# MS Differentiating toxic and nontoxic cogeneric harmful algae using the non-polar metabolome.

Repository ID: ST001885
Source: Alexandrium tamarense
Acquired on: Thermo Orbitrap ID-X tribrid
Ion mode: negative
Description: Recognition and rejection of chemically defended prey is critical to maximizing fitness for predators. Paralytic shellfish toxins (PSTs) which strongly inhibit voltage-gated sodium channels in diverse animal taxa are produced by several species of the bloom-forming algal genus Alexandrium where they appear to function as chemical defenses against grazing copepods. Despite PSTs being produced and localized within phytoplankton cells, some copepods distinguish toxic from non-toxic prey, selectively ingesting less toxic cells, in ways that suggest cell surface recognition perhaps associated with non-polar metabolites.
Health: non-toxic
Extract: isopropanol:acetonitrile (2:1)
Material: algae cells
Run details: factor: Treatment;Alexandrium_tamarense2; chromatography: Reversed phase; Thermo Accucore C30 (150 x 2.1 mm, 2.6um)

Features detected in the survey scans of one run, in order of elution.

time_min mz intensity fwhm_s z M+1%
2.34 170.833 5.4e5 4 - -
2.34 411.359 2.0e5 4 - -
2.34 795.457 1.5e5 3 - -
2.34 752.446 1.4e5 9 - -
2.34 779.415 1.2e5 3 - -
2.34 691.409 1.0e5 2 - -
2.35 172.830 3.2e5 3 - -
2.35 168.836 2.8e5 5 - -
2.35 847.486 2.5e5 6 1 63
2.35 174.829 1.4e5 2 - -
2.35 924.570 1.2e5 10 - -
2.35 862.424 1.0e5 3 - -
2.36 1038.568 3.3e5 3 - -
2.37 909.524 5.5e5 2 - -
2.37 940.580 2.0e5 3 - -
2.37 793.412 1.2e5 6 - -
2.38 349.241 5.2e5 3 - -
2.38 905.494 5.1e5 7 1 58
2.38 497.349 4.8e5 3 1 35
2.38 837.548 4.6e5 7 1 43
2.38 1053.520 3.1e5 7 - -
2.38 899.460 3.0e5 4 - -
2.38 403.267 3.0e5 8 - -
2.38 607.385 2.6e5 3 - -
2.38 757.436 2.6e5 8 - -
2.38 861.420 2.2e5 8 - -
2.38 159.979 2.0e5 6 - -
2.38 438.267 1.9e5 8 - -
2.38 764.495 1.4e5 3 - -
2.38 719.394 1.3e5 9 - -
2.38 712.464 1.2e5 3 - -
2.38 385.296 1.2e5 7 - -
2.39 899.549 5.1e5 3 1 56
2.39 553.449 3.8e5 7 1 31
2.39 777.446 3.8e5 3 1 43
2.39 759.451 3.6e5 3 1 64
2.39 687.393 3.5e5 4 1 51
2.39 443.302 3.5e5 3 - -
2.39 453.359 2.9e5 6 - -
2.39 843.428 2.8e5 6 - -
2.39 972.512 2.7e5 3 1 65
2.39 793.441 2.6e5 4 - -
2.39 427.201 2.5e5 4 - -
2.39 465.336 2.4e5 2 - -
2.39 826.446 2.3e5 4 - -
2.39 669.377 2.2e5 6 - -
2.39 911.549 2.2e5 12 - -
2.39 595.458 2.2e5 7 - -
2.39 881.509 2.2e5 3 - -
2.39 905.531 2.1e5 9 - -
2.39 593.478 2.1e5 8 - -
2.39 989.512 2.1e5 4 - -
2.39 700.446 1.8e5 3 - -
2.39 781.439 1.8e5 6 - -
2.39 525.344 1.8e5 3 - -
2.39 733.358 1.7e5 2 - -
2.39 850.505 1.6e5 7 - -
2.39 723.447 1.6e5 4 - -
2.39 669.437 1.6e5 2 - -
2.39 511.438 1.6e5 4 - -
2.39 569.442 1.5e5 6 - -
2.39 851.462 1.4e5 3 - -
2.39 717.423 1.3e5 18 - -
2.39 593.442 1.2e5 12 - -
2.40 707.420 6.4e5 4 1 47
2.40 495.406 6.1e5 4 1 44
2.40 643.338 5.4e5 3 - -
2.40 618.377 5.2e5 3 - -
2.40 369.301 5.1e5 6 1 26
2.40 787.477 5.1e5 8 1 47
2.40 423.348 4.3e5 13 - -
2.40 481.300 3.9e5 3 - -
2.40 757.420 3.9e5 2 1 45
2.40 511.401 3.8e5 4 - -
2.40 876.584 3.7e5 4 - -
2.40 787.427 3.7e5 4 1 48
2.40 493.391 3.6e5 4 - -
2.40 892.580 3.6e5 16 1 70
2.40 553.389 3.6e5 3 - -
2.40 581.442 3.6e5 5 1 36
2.40 509.362 3.5e5 3 - -
2.40 779.462 3.4e5 5 1 37
2.40 567.426 3.3e5 4 - -
2.40 885.570 3.2e5 3 1 59
2.40 775.477 3.2e5 6 - -
2.40 951.494 3.1e5 3 1 42
2.40 908.575 3.1e5 14 - -
2.40 609.473 3.1e5 5 - -
2.40 380.280 3.0e5 2 - -
2.40 469.318 2.9e5 3 - -
2.40 939.536 2.9e5 4 1 79
2.40 821.485 2.9e5 14 1 58
2.40 927.493 2.8e5 4 1 49
2.40 507.407 2.8e5 4 - -
2.40 597.413 2.8e5 4 - -
2.40 539.433 2.7e5 6 - -
2.40 325.184 2.6e5 3 - -
2.40 437.364 2.5e5 12 - -
2.40 714.443 2.4e5 3 - -
2.40 781.428 2.3e5 3 - -
2.40 641.440 2.2e5 4 - -
2.40 523.401 2.2e5 4 - -
2.40 537.417 2.2e5 4 - -
2.40 701.427 2.1e5 6 - -
2.40 781.477 2.1e5 4 - -
2.40 639.484 2.0e5 6 - -
2.40 665.500 2.0e5 9 - -
2.40 625.468 1.9e5 4 - -
2.40 645.377 1.9e5 3 - -
2.40 743.438 1.9e5 8 - -
2.40 585.364 1.8e5 3 - -
2.40 777.483 1.7e5 4 - -
2.40 695.510 1.6e5 9 - -
2.40 754.462 1.5e5 18 - -
2.40 555.353 1.5e5 8 - -
2.40 621.473 1.4e5 7 - -
2.40 919.557 1.4e5 4 - -
2.40 653.463 1.4e5 4 - -
2.40 579.426 1.3e5 9 - -
2.40 702.462 1.2e5 4 - -
2.40 937.521 1.0e5 6 - -
2.41 483.406 6.5e5 5 1 36
2.41 297.244 6.5e5 4 - -
2.41 883.510 5.2e5 3 - -
2.41 805.488 4.9e5 4 1 67
2.41 675.425 4.7e5 3 2 131
2.41 853.543 4.4e5 4 1 44
2.41 698.467 4.1e5 3 - -
2.41 565.447 3.2e5 6 - -
2.41 535.438 3.1e5 4 1 42
2.41 455.411 2.9e5 4 - -
2.41 786.428 2.7e5 3 - -
2.41 893.538 2.7e5 4 - -
2.41 353.306 2.4e5 4 - -
2.41 473.293 2.2e5 5 - -
2.41 784.427 2.2e5 4 - -
2.41 399.312 2.2e5 3 - -
2.41 997.810 2.1e5 2 - -
2.41 539.360 2.0e5 3 - -
2.41 467.411 1.9e5 4 - -
2.41 521.422 1.9e5 6 - -
2.41 947.541 1.7e5 4 - -
2.41 583.421 1.7e5 4 - -
2.41 963.657 1.6e5 3 - -
2.41 685.466 1.6e5 3 - -
2.41 487.299 1.6e5 5 - -
2.41 941.470 1.6e5 4 - -
2.41 743.397 1.3e5 8 - -
2.41 653.500 1.2e5 3 - -
2.41 355.285 1.2e5 4 - -
2.42 395.353 5.5e5 3 - -
2.42 383.316 5.4e5 8 1 32
2.42 523.438 4.8e5 4 1 39
2.42 929.560 4.5e5 4 1 47
2.42 430.195 4.4e5 4 - -
2.42 669.354 4.1e5 3 - -
2.42 567.462 4.0e5 16 1 53
2.42 551.433 3.9e5 5 - -
2.42 599.395 3.6e5 3 - -
2.42 401.291 3.3e5 4 - -
2.42 465.395 3.2e5 10 1 29
2.42 441.359 2.7e5 6 - -
2.42 749.462 2.5e5 4 - -
2.42 499.365 2.4e5 3 - -
2.42 801.492 2.4e5 2 - -
2.42 607.361 2.3e5 2 - -
2.42 397.296 2.2e5 4 - -
2.42 651.484 2.2e5 5 - -
2.42 637.468 2.2e5 5 - -
2.42 808.522 2.1e5 3 - -
2.42 255.233 2.0e5 3 - -
2.42 581.478 1.9e5 12 - -
2.42 611.452 1.8e5 3 - -
2.42 597.473 1.7e5 3 - -
2.42 967.567 1.6e5 7 - -
2.42 1008.606 1.5e5 4 - -
2.42 577.447 1.5e5 3 - -
2.42 646.439 1.5e5 3 - -
2.42 623.452 1.5e5 20 - -
2.42 697.453 1.2e5 4 - -
2.43 1017.543 4.6e5 4 - -
2.43 883.590 4.4e5 4 1 49
2.43 1012.929 4.2e5 5 - -
2.43 742.430 4.2e5 3 - -
2.43 753.459 3.3e5 14 - -
2.43 949.557 3.3e5 7 1 53
2.43 771.469 2.9e5 4 - -
2.43 609.400 2.7e5 4 - -
2.43 728.451 2.6e5 4 - -
2.43 635.506 2.5e5 3 - -
2.43 623.489 2.5e5 6 - -
2.43 709.435 2.4e5 6 1 67
2.43 583.457 2.4e5 8 - -
2.43 721.453 2.3e5 14 - -
2.43 483.333 2.2e5 4 - -
2.43 827.565 2.2e5 2 - -
2.43 561.319 1.9e5 4 - -
2.43 834.513 1.9e5 3 - -
2.43 579.462 1.8e5 6 - -
2.43 721.411 1.7e5 5 - -
2.43 1054.523 1.6e5 9 - -
2.43 795.470 1.5e5 4 - -
2.43 897.504 1.4e5 7 - -
2.43 611.489 1.2e5 18 - -
2.44 391.262 5.5e5 3 - -
2.44 849.501 3.8e5 7 - -
2.44 863.436 3.2e5 7 1 50
2.44 173.436 2.9e5 8 - -
2.44 156.981 2.8e5 7 - -
2.44 833.506 2.2e5 5 - -
2.44 909.578 1.9e5 8 - -
2.44 775.467 1.9e5 6 - -
2.44 398.328 1.8e5 6 - -
2.44 160.974 1.7e5 6 - -
2.44 889.453 1.6e5 4 - -
2.44 671.372 1.5e5 3 - -
2.44 695.438 1.5e5 7 - -
2.44 637.504 1.4e5 3 - -
2.44 651.520 1.2e5 3 - -
2.44 665.355 1.1e5 3 - -
2.45 655.159 6.5e5 4 1 34
2.45 159.975 5.8e5 7 - -
2.45 313.079 3.1e5 4 - -
2.45 455.211 3.0e5 2 - -
2.45 645.437 2.8e5 5 - -
2.45 835.533 2.7e5 3 - -
2.45 803.474 2.7e5 7 - -
2.45 863.626 1.8e5 3 - -
2.45 976.557 1.7e5 3 - -
2.45 170.833 1.6e5 3 - -
2.45 279.233 1.2e5 3 - -
2.45 625.432 1.0e5 4 - -
2.45 314.078 1.0e5 2 - -
2.45 867.559 6.6e5 6 1 74
2.45 1073.543 4.8e5 3 1 64
2.45 925.476 3.8e5 6 1 53
2.45 621.377 3.1e5 4 - -
2.45 811.488 2.6e5 3 - -
2.45 445.337 1.9e5 7 - -
2.45 871.554 1.9e5 3 1 74
2.45 536.361 1.8e5 3 - -
2.45 842.564 1.7e5 3 - -
2.45 671.453 1.6e5 2 - -
2.45 862.569 1.5e5 5 - -
2.45 666.409 1.4e5 5 - -
2.45 753.446 1.2e5 3 - -
2.45 617.381 1.2e5 4 - -
2.45 777.459 1.1e5 7 - -
2.45 928.556 1.1e5 8 - -
2.46 558.310 3.7e5 3 - -
2.46 576.354 3.7e5 3 1 25
2.46 1255.871 2.9e5 3 1 72
2.46 591.365 2.1e5 3 - -
2.46 653.344 1.4e5 2 - -
2.46 341.004 1.3e5 7 - -
2.46 728.459 1.1e5 3 - -
2.47 954.050 2.5e5 3 - -
2.47 930.574 1.8e5 7 1 70
2.47 291.008 1.5e5 5 - -
2.47 855.435 1.4e5 3 1 60
2.47 905.579 1.2e5 3 - -
2.48 299.259 6.1e5 4 1 17
2.48 929.359 5.2e5 4 1 66
2.48 703.443 3.2e5 12 1 39
2.48 903.526 3.2e5 3 1 38
2.48 665.406 2.6e5 8 - -
2.48 842.527 2.2e5 3 1 53
2.48 842.422 1.8e5 4 - -
2.48 878.503 1.8e5 5 - -
2.48 405.268 1.7e5 4 - -
2.48 825.444 1.5e5 4 - -
2.48 989.486 1.2e5 4 - -
2.48 622.372 1.2e5 2 - -
2.48 437.023 1.1e5 9 - -
2.48 423.007 1.1e5 12 - -
2.49 857.575 3.4e5 4 1 47
2.49 1860.091 3.3e5 6 1 96
2.49 825.549 2.3e5 3 1 43
2.49 485.349 2.1e5 3 - -
2.49 778.496 1.8e5 4 - -
2.49 613.410 1.6e5 4 - -
2.49 455.014 1.2e5 15 - -
2.49 521.422 1.2e5 4 - -
2.49 817.420 1.2e5 7 - -
2.49 872.575 1.2e5 5 - -
2.49 351.008 1.0e5 5 - -
2.50 848.553 6.6e5 7 1 69
2.50 932.590 6.0e5 6 1 67
2.50 832.558 3.9e5 6 1 71
2.50 845.472 3.7e5 4 1 48
2.50 1062.925 2.3e5 6 - -
2.50 654.377 2.1e5 3 - -
2.50 797.394 1.4e5 6 1 71
2.50 883.522 1.2e5 7 1 78
2.50 323.013 1.2e5 13 - -
2.50 804.527 1.1e5 3 - -
2.50 755.404 1.1e5 3 - -
2.51 897.570 4.8e5 6 1 44
2.51 631.396 4.2e5 4 1 46
2.51 325.275 4.1e5 8 1 34
2.51 929.542 3.6e5 7 2 141
2.51 742.444 3.1e5 3 - -
2.51 827.459 2.6e5 6 - -
2.51 743.447 2.4e5 2 - -
2.51 899.517 2.2e5 6 1 67
2.51 912.561 2.1e5 6 - -
2.51 311.259 2.0e5 4 - -
2.51 729.459 1.8e5 9 - -
2.51 513.381 1.8e5 4 - -
2.51 1003.689 1.4e5 3 - -
2.51 391.001 1.3e5 11 - -
2.51 727.443 1.3e5 3 - -
2.51 799.501 1.1e5 8 - -
2.51 731.413 1.0e5 4 - -
2.51 667.443 1.0e5 4 - -
2.51 308.998 1.0e5 13 - -
2.52 313.275 6.1e5 4 1 21
2.52 564.354 4.7e5 4 1 47
2.52 744.454 4.7e5 4 1 35
2.52 657.354 3.6e5 3 1 39
2.52 789.493 3.2e5 4 1 57
2.52 299.099 2.9e5 12 - -
2.52 883.554 2.6e5 4 - -
2.52 962.637 2.0e5 3 1 68
2.52 778.457 1.8e5 7 - -
2.52 355.019 1.7e5 10 - -
2.52 345.104 1.4e5 12 - -
2.52 623.142 1.4e5 5 - -
2.52 641.315 1.3e5 4 - -
2.52 440.383 1.2e5 7 - -
2.52 823.489 1.1e5 3 - -
2.52 722.457 1.1e5 8 - -
2.52 368.999 1.0e5 5 - -
2.52 591.463 1.0e5 3 - -
2.52 787.497 1.0e5 2 - -
2.53 807.494 4.7e5 3 1 41
2.53 527.339 4.7e5 3 1 40
2.53 735.451 4.2e5 3 - -
2.53 667.421 3.7e5 7 - -
2.53 537.323 2.5e5 4 - -
2.53 995.193 1.9e5 4 - -
2.53 518.327 1.9e5 2 - -
2.53 679.443 1.7e5 9 - -
2.53 927.492 1.7e5 12 - -
2.53 666.495 1.7e5 5 - -
2.53 898.606 1.6e5 4 - -
2.53 546.345 1.4e5 4 - -
2.53 632.302 1.4e5 3 - -
2.53 1109.171 1.2e5 3 - -
2.53 795.436 1.2e5 8 1 57
2.53 653.499 1.1e5 3 - -
2.53 892.471 1.1e5 6 - -
2.53 625.504 1.1e5 12 - -
2.53 582.482 1.0e5 3 - -
2.54 772.454 5.1e5 3 1 50
2.54 517.310 3.1e5 3 1 36
2.54 488.266 2.8e5 3 - -
2.54 772.501 2.6e5 4 1 65
2.54 1137.586 2.5e5 4 1 94
2.54 865.543 2.1e5 15 1 48
2.54 671.391 1.9e5 4 - -
2.54 831.527 1.6e5 5 1 44
2.54 555.329 1.6e5 3 - -
2.54 521.328 1.6e5 3 - -
2.54 259.002 1.2e5 8 - -
2.54 964.582 1.2e5 3 - -
2.54 586.312 1.0e5 3 - -
2.54 955.516 1.0e5 3 - -
2.55 951.553 5.8e5 3 1 53
2.55 961.582 4.0e5 3 1 67
2.55 1029.569 3.8e5 4 1 71
2.55 805.478 3.3e5 4 1 38
2.55 855.595 2.2e5 4 1 63
2.56 499.365 6.4e5 4 1 25
2.56 681.458 4.2e5 9 1 53
2.56 641.107 4.2e5 4 1 39
2.56 894.595 2.1e5 5 - -
2.56 629.380 2.1e5 6 - -
2.56 599.370 1.9e5 4 - -
2.56 655.443 1.9e5 4 - -
2.56 878.600 1.8e5 4 1 64
2.56 684.451 1.6e5 4 - -
2.56 804.477 1.6e5 13 - -
2.56 675.424 1.4e5 6 - -
2.56 978.572 1.4e5 4 - -
2.56 737.464 1.2e5 9 - -
2.56 871.587 1.2e5 3 - -
2.57 961.517 3.2e5 3 1 48
2.57 919.546 1.9e5 4 1 49
2.57 903.657 1.7e5 3 1 55
2.57 1565.964 1.5e5 14 - -
2.57 773.440 1.5e5 17 - -
2.57 874.569 1.4e5 6 1 79
2.57 1033.575 1.3e5 9 - -
2.57 684.476 1.2e5 7 - -
2.57 911.585 1.2e5 6 - -
2.57 693.452 4.3e5 4 1 43
2.57 742.467 4.2e5 6 1 49
2.57 949.517 4.1e5 3 1 47
2.57 731.474 2.7e5 6 1 54
